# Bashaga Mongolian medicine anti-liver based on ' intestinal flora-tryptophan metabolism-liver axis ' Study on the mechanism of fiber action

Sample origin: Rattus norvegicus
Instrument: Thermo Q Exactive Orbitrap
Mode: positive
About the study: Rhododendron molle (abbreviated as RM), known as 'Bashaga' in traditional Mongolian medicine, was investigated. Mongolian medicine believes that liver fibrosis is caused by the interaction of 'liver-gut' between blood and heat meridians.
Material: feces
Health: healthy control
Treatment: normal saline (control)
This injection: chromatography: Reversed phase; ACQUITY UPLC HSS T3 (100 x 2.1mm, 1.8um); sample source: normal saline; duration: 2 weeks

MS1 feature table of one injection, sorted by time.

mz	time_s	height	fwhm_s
407.331	349	5.1e5	11
203.180	349	2.2e5	11
311.698	349	1.4e5	9
265.180	349	1.3e5	28
231.175	349	1.2e5	9
443.352	351	1.3e6	11
330.300	351	1.1e6	9
441.337	351	5.3e5	24
304.300	351	5.0e5	9
333.168	351	4.8e5	9
237.112	351	3.7e5	9
189.164	351	3.7e5	11
554.281	351	3.2e5	20
209.118	351	3.1e5	9
293.175	351	2.8e5	9
177.164	351	2.4e5	13
207.175	351	1.5e5	17
239.143	351	1.5e5	11
243.003	351	1.3e5	37
219.138	351	1.3e5	13
215.180	351	1.2e5	20
241.002	351	1.2e5	15
528.265	351	1.2e5	11
531.274	351	1.1e5	11
395.330	351	1.0e5	20
559.236	351	9.8e4	17
647.325	351	9.8e4	20
261.185	351	9.7e4	17
457.332	353	1.4e6	9
375.290	353	1.3e6	9
716.370	353	9.5e5	9
256.300	353	9.3e5	11
439.321	353	8.5e5	11
339.268	353	6.6e5	15
285.242	353	5.6e5	11
410.218	353	5.0e5	9
721.325	353	4.1e5	13
642.369	353	3.9e5	22
112.520	353	3.0e5	24
397.311	353	2.5e5	26
401.232	353	1.7e5	11
248.149	353	1.6e5	26
329.005	353	1.5e5	11
327.009	353	1.5e5	17
411.326	353	1.4e5	35
201.164	353	1.2e5	26
519.314	353	1.0e5	20
805.461	353	9.6e4	13
154.997	353	9.2e4	20
325.274	353	8.3e4	9
448.244	355	7.1e5	9
408.251	355	6.7e5	9
415.321	355	5.7e5	17
411.361	355	2.2e5	15
261.108	355	1.8e5	9
100.013	355	1.1e5	50
146.118	358	7.0e5	63
102.536	358	4.2e5	124
289.180	358	1.6e5	22
214.217	358	1.1e5	102
367.248	358	1.0e5	15
223.133	358	8.8e4	20
413.267	360	1.6e6	9
418.332	360	1.1e6	9
266.284	360	6.3e5	7
528.317	360	6.2e5	20
459.347	360	4.5e5	11
337.253	360	4.3e5	11
343.263	360	4.2e5	7
344.316	360	4.0e5	11
598.338	360	4.0e5	9
270.279	360	3.4e5	11
804.458	360	2.6e5	15
487.342	360	2.4e5	11
809.413	360	2.2e5	20
393.314	360	2.1e5	11
130.154	360	1.3e5	37
309.258	362	8.0e5	9
407.302	362	7.9e5	9
468.309	362	3.5e5	9
370.295	362	2.8e5	11
191.107	362	1.0e5	39
428.360	362	9.5e4	15
409.343	364	1.8e6	9
439.357	364	1.6e6	9
505.412	364	1.6e6	11
358.295	364	1.5e6	9
582.343	364	1.4e6	9
616.427	364	9.6e5	11
414.216	364	8.1e5	11
146.060	364	5.8e5	11
457.368	364	5.7e5	9
449.349	364	5.1e5	9
573.318	364	4.3e5	13
192.066	364	3.4e5	13
476.278	364	2.9e5	6
661.405	364	2.8e5	11
154.005	364	2.3e5	87
130.164	364	1.5e5	56
671.413	364	1.5e5	9
132.166	364	1.2e5	35
131.156	364	1.1e5	35
114.128	364	1.0e5	50
375.252	364	9.3e4	15
323.222	366	1.6e6	7
316.321	366	8.9e5	9
162.055	366	3.7e5	17
208.061	366	2.8e5	20
311.222	366	2.5e5	26
164.067	366	1.9e5	150
580.327	366	1.7e5	11
457.255	366	1.6e5	22
351.253	366	1.5e5	20
185.008	366	8.5e4	59
437.194	368	1.5e6	9
460.270	368	1.2e6	9
432.238	368	9.9e5	9
295.227	368	9.9e5	15
119.086	368	4.9e5	9
533.294	368	4.4e5	13
446.254	368	3.6e5	9
453.168	368	2.4e5	9
181.123	368	1.6e5	13
511.312	368	1.5e5	9
330.337	371	1.0e6	9
518.325	371	3.4e5	9
323.258	371	2.3e5	9
353.269	371	1.9e5	17
123.049	371	1.4e5	33
499.340	371	1.3e5	17
452.421	371	1.2e5	11
163.112	371	1.1e5	13
371.258	373	9.2e5	9
389.269	373	5.9e5	9
455.352	373	2.7e5	22
584.431	373	2.6e5	9
451.100	373	2.0e5	9
473.363	373	1.9e5	9
144.066	373	1.8e5	13
411.289	373	1.4e5	11
390.322	375	6.5e5	13
295.191	375	6.5e5	7
598.307	375	2.8e5	11
635.361	375	2.1e5	13
332.199	375	1.9e5	9
250.157	375	1.7e5	13
151.076	375	1.3e5	22
613.380	375	1.2e5	9
315.196	375	8.3e4	20
279.232	377	1.8e6	20
286.311	377	8.5e5	13
630.406	377	8.0e5	15
281.295	377	2.5e5	13
515.276	377	1.6e5	17
599.393	377	1.4e5	13
417.336	377	1.1e5	15
528.374	377	1.1e5	9
442.302	377	1.1e5	50
403.248	377	1.0e5	15
337.235	379	1.2e6	13
547.273	379	5.9e5	11
779.367	379	3.7e5	15
112.520	379	3.4e5	30
470.252	379	3.2e5	9
225.149	379	2.8e5	15
617.278	379	2.1e5	17
257.115	379	2.0e5	9
399.290	379	2.0e5	9
261.221	379	1.6e5	15
104.031	379	1.6e5	142
224.012	379	1.4e5	30
333.205	379	1.2e5	11
299.258	382	1.4e6	13
483.345	382	1.3e6	9
235.133	382	7.4e5	13
774.412	382	7.3e5	13
367.300	382	6.9e5	11
461.364	382	6.0e5	9
251.164	382	3.9e5	11
445.278	382	3.2e5	11
405.312	382	3.1e5	9
181.065	382	2.0e5	11
445.242	382	1.7e5	11
139.075	382	1.7e5	22
242.284	382	1.6e5	33
461.326	382	1.3e5	28
456.355	382	1.1e5	28
311.258	382	9.2e4	15
251.201	382	9.0e4	20
373.274	384	1.6e6	15
177.164	384	1.1e6	11
413.342	384	8.0e5	11
612.323	384	7.6e5	15
105.034	384	7.3e5	9
233.154	384	4.4e5	9
466.332	384	4.0e5	7
247.170	384	3.7e5	9
200.227	384	3.7e5	13
327.253	384	3.5e5	11
463.263	384	3.4e5	9
700.411	384	2.8e5	17
187.148	384	2.8e5	9
175.148	384	2.7e5	13
377.320	384	2.5e5	11
367.246	384	2.4e5	11
862.501	384	2.3e5	11
173.133	384	2.3e5	13
586.358	384	2.2e5	22
193.159	384	1.9e5	13
429.300	384	1.9e5	22
494.197	384	1.8e5	20
130.154	384	1.8e5	48
437.342	384	1.6e5	22
545.323	384	1.6e5	13
517.350	384	1.6e5	30
201.235	384	1.6e5	37
219.138	384	1.5e5	13
409.310	384	1.4e5	13
484.242	384	1.3e5	17
162.113	384	1.2e5	22
485.326	384	9.4e4	24
128.951	386	1.0e6	20
407.331	386	1.0e6	15
138.996	386	1.0e6	9
473.326	386	8.4e5	9
385.343	386	7.4e5	6
300.290	386	6.7e5	9
111.985	386	6.1e5	76
358.332	386	5.8e5	6
189.164	386	4.6e5	13
631.359	386	4.1e5	20
494.325	386	4.0e5	9
468.260	386	3.8e5	11
463.342	386	3.2e5	6
423.362	386	3.1e5	13
395.332	386	2.9e5	11
401.342	386	2.8e5	11
203.180	386	2.6e5	13
137.988	386	2.4e5	20
427.321	386	2.3e5	11
411.362	386	2.0e5	17
495.309	386	1.9e5	39
170.981	386	1.9e5	76
231.175	386	1.8e5	15
179.986	386	1.7e5	30
147.117	386	1.7e5	17
154.997	386	1.5e5	20
211.004	386	1.5e5	24
492.182	386	1.4e5	15
197.001	386	1.3e5	33
326.305	386	1.3e5	9
166.955	386	1.2e5	33
168.994	386	1.2e5	30
191.180	386	1.1e5	15
360.729	386	1.1e5	28
397.347	386	1.1e5	22
163.148	386	1.0e5	15
133.033	386	9.6e4	39
127.967	386	9.3e4	15
230.064	388	8.3e5	6
311.698	388	5.4e5	9
249.185	388	5.3e5	9
151.035	388	2.7e5	20
514.319	388	2.6e5	15
148.133	388	2.2e5	17
310.310	388	1.7e5	9
118.087	388	1.7e5	33
207.175	388	1.6e5	22
166.983	388	1.2e5	65
185.024	388	8.8e4	33
411.289	390	2.2e5	6
344.280	390	2.2e5	9
241.086	390	1.9e5	13
328.321	392	5.3e5	13
219.175	392	5.1e5	13
440.246	392	3.4e5	17
288.629	392	2.1e5	22
539.195	392	1.0e5	15
326.378	395	1.6e6	9
299.258	395	1.4e6	9
879.547	395	1.1e6	9
268.115	395	6.4e5	9
260.129	395	4.7e5	7
337.274	395	3.5e5	9
289.629	395	2.4e5	22
265.180	395	2.0e5	11
674.468	395	1.9e5	13
269.116	395	1.7e5	17
496.197	395	1.7e5	20
537.224	395	1.6e5	17
110.068	395	1.6e5	15
391.336	395	1.4e5	9
484.274	395	1.2e5	19
205.123	395	1.1e5	17
409.347	397	1.7e6	9
325.238	397	9.2e5	9
445.368	397	8.4e5	9
415.212	397	7.5e5	13
251.128	397	6.9e5	9
277.180	397	4.5e5	17
112.520	397	3.9e5	37
300.326	397	3.3e5	11
437.194	397	3.0e5	13
307.227	397	2.3e5	17
309.243	397	1.6e5	17
331.709	397	1.3e5	33
145.981	397	1.0e5	48
205.159	397	9.9e4	15
109.516	397	9.7e4	17
353.269	399	9.9e5	19
393.261	399	4.8e5	19
455.316	399	3.5e5	15
427.208	399	2.7e5	13
261.221	399	2.1e5	19
263.237	399	1.7e5	37
735.793	399	1.6e5	9
520.340	401	1.7e6	9
337.237	401	5.4e5	9
181.978	401	1.4e5	76
182.018	401	1.1e5	43
415.188	403	8.4e5	9
544.340	403	5.9e5	9
591.335	403	4.4e5	11
200.228	403	3.9e5	26
437.171	403	3.5e5	6
656.348	403	3.2e5	13
431.316	403	3.0e5	11
123.080	403	2.3e5	11
513.319	403	1.8e5	50
200.250	403	1.5e5	80
200.013	403	9.1e4	33
459.347	405	1.1e6	11
457.368	405	9.4e5	20
170.097	405	8.8e5	9
439.357	405	8.4e5	11
688.448	405	5.2e5	17
421.347	405	3.5e5	11
316.321	405	3.1e5	11
323.128	405	2.8e5	9
311.222	405	2.3e5	28
219.138	405	1.2e5	20
215.180	408	1.7e6	13
423.326	408	1.6e6	17
257.154	408	1.4e6	6
488.246	408	1.4e6	9
490.246	408	1.3e6	11
195.138	408	1.3e6	11
229.195	408	1.0e6	9
247.169	408	9.9e5	9
221.154	408	9.6e5	11
502.293	408	9.4e5	9
189.164	408	9.1e5	11
275.201	408	8.5e5	11
175.148	408	7.7e5	11
203.180	408	7.7e5	9
135.117	408	7.4e5	13
261.185	408	6.7e5	6
201.164	408	6.6e5	11
161.133	408	6.5e5	11
529.272	408	6.5e5	6
181.122	408	6.4e5	11
263.201	408	6.3e5	9
411.359	408	5.9e5	9
149.133	408	5.6e5	13
436.282	408	5.6e5	11
177.164	408	5.6e5	11
239.143	408	5.4e5	9
207.138	408	4.8e5	11
301.216	408	4.7e5	11
398.242	408	4.7e5	17
528.265	408	4.4e5	9
837.409	408	4.3e5	11
665.460	408	4.1e5	13
395.331	408	3.9e5	11
249.185	408	3.8e5	13
163.148	408	3.6e5	15
119.086	408	3.5e5	11
121.102	408	3.4e5	11
193.123	408	3.1e5	9
415.321	408	2.9e5	39
187.148	408	2.8e5	13
167.107	408	2.7e5	15
237.185	408	2.7e5	15
145.101	408	2.7e5	13
107.086	408	2.5e5	13
173.133	408	2.4e5	11
131.086	408	2.2e5	17
663.443	408	2.2e5	15
223.169	408	2.1e5	17
175.112	408	1.8e5	15
163.112	408	1.7e5	11
123.117	408	1.5e5	17
461.288	408	1.5e5	13
547.273	408	1.4e5	15
519.331	408	1.4e5	15
449.289	408	1.4e5	9
174.957	408	1.3e5	33
437.327	408	1.1e5	22
291.196	410	1.4e6	9
309.206	410	9.4e5	9
